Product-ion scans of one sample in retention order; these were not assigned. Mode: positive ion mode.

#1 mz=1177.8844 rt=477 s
```
195.1374, 2
215.1789, 2
243.2102, 2
321.2574, 2
339.2687, 16
340.2719, 4
357.2811, 100
357.9027, 4
358.2833, 72
359.2851, 7
375.2901, 49
376.2930, 11
393.3000, 5
767.5797, 6
768.5808, 3
785.5920, 29
786.5949, 22
787.5958, 4
```

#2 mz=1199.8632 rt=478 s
```
413.2649, 4
415.2831, 100
416.2850, 24
417.2876, 3
433.2920, 8
434.2961, 2
807.5720, 17
808.5735, 8
809.5756, 2
```

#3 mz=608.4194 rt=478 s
```
135.1165, 3
163.1465, 3
195.1363, 6
201.1638, 4
215.1781, 4
221.1526, 4
247.1670, 5
275.1992, 6
339.2669, 7
357.2781, 100
358.2820, 28
394.2614, 4
403.2672, 3
412.2717, 6
413.2343, 10
429.2291, 11
431.2454, 40
432.2485, 11
447.2416, 8
449.2578, 37
450.2592, 7
467.2668, 7
```

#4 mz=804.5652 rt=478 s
```
357.2779, 21
358.2808, 6
412.2719, 2
413.2659, 33
414.2680, 8
415.2820, 100
416.2839, 11
431.2457, 3
433.2906, 8
449.2562, 2
608.4175, 6
608.9190, 4
```

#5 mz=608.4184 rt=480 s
```
135.1157, 6
161.1340, 6
195.1374, 4
215.1808, 4
221.1529, 7
247.1681, 5
275.2008, 5
339.2638, 5
357.2784, 100
358.2815, 29
359.2849, 7
402.2600, 4
412.2734, 5
413.2332, 13
429.2303, 16
431.2460, 43
432.2496, 12
447.2391, 13
448.2461, 5
449.2548, 41
450.2584, 9
467.2667, 10
```

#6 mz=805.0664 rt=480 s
```
357.2784, 20
358.2811, 5
413.2661, 36
414.2689, 10
415.2822, 100
416.2845, 14
431.2449, 2
433.2914, 9
608.4186, 5
608.9214, 4
```

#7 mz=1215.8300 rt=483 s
```
129.1022, 3
136.0748, 3
138.0557, 3
357.2750, 4
366.1407, 3
431.2490, 8
432.2547, 3
449.2537, 5
450.2694, 3
467.2670, 3
542.3243, 3
627.3893, 4
757.5159, 2
821.5160, 16
822.5266, 13
823.5374, 100
824.4418, 3
824.5390, 52
825.5408, 14
826.5374, 6
827.5389, 4
829.5463, 3
```

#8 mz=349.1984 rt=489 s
```
105.0716, 17
142.9857, 17
147.1179, 18
148.9801, 18
159.1138, 17
161.1361, 17
164.1106, 17
174.8934, 17
189.1951, 20
192.0417, 18
192.0665, 20
192.1465, 17
211.0342, 17
242.1206, 17
253.1535, 20
257.0505, 20
271.0984, 17
280.1246, 17
281.1048, 17
288.1625, 19
311.2013, 17
349.1982, 100
```

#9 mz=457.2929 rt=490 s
```
109.0981, 43
121.1008, 44
133.0990, 34
135.1146, 41
145.0992, 36
149.1322, 47
159.1149, 64
161.0930, 36
173.1320, 32
175.1502, 36
177.1609, 45
184.0724, 39
185.1326, 44
187.1476, 37
189.1643, 64
191.1794, 37
201.1628, 48
203.1802, 35
205.1584, 33
233.1534, 39
245.1572, 30
457.2907, 100
```

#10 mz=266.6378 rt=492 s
```
104.1051, 22
112.9911, 29
118.9182, 44
124.9985, 28
130.9989, 11
135.9240, 16
136.9285, 51
154.9404, 26
154.9653, 12
155.9041, 12
158.0415, 13
162.9462, 47
166.0670, 18
167.1046, 12
180.0448, 12
180.9551, 47
181.9599, 18
184.0715, 100
192.9575, 11
200.1063, 12
210.9643, 41
240.0917, 12
```

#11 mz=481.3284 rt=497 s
```
104.1025, 23
119.0818, 9
124.9950, 13
149.0933, 22
157.1019, 12
159.1178, 12
176.1485, 12
184.0725, 100
185.0759, 14
204.0770, 8
218.1564, 8
246.9913, 8
337.2219, 9
337.2700, 17
338.2753, 14
376.7149, 8
389.2661, 8
402.3142, 8
403.2957, 11
449.2548, 8
479.2681, 13
481.3245, 58
```

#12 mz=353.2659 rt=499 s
```
115.9778, 27
144.0347, 26
147.1169, 27
149.1343, 28
157.9011, 26
159.1189, 35
173.0952, 29
187.1502, 26
191.0473, 25
208.0898, 27
214.0430, 30
242.1361, 31
247.8616, 26
268.1083, 26
278.1827, 29
279.2357, 28
299.1505, 26
308.8695, 26
309.1707, 30
332.0304, 26
351.2575, 42
353.2690, 100
```

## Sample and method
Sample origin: Mus musculus
Acquired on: maXis
Preparation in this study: Aqueous and organic extraction fractions; LC-MS on a Bruker maXis QTOF.
Run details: extract: aqueous
Dataset: Mouse dataset
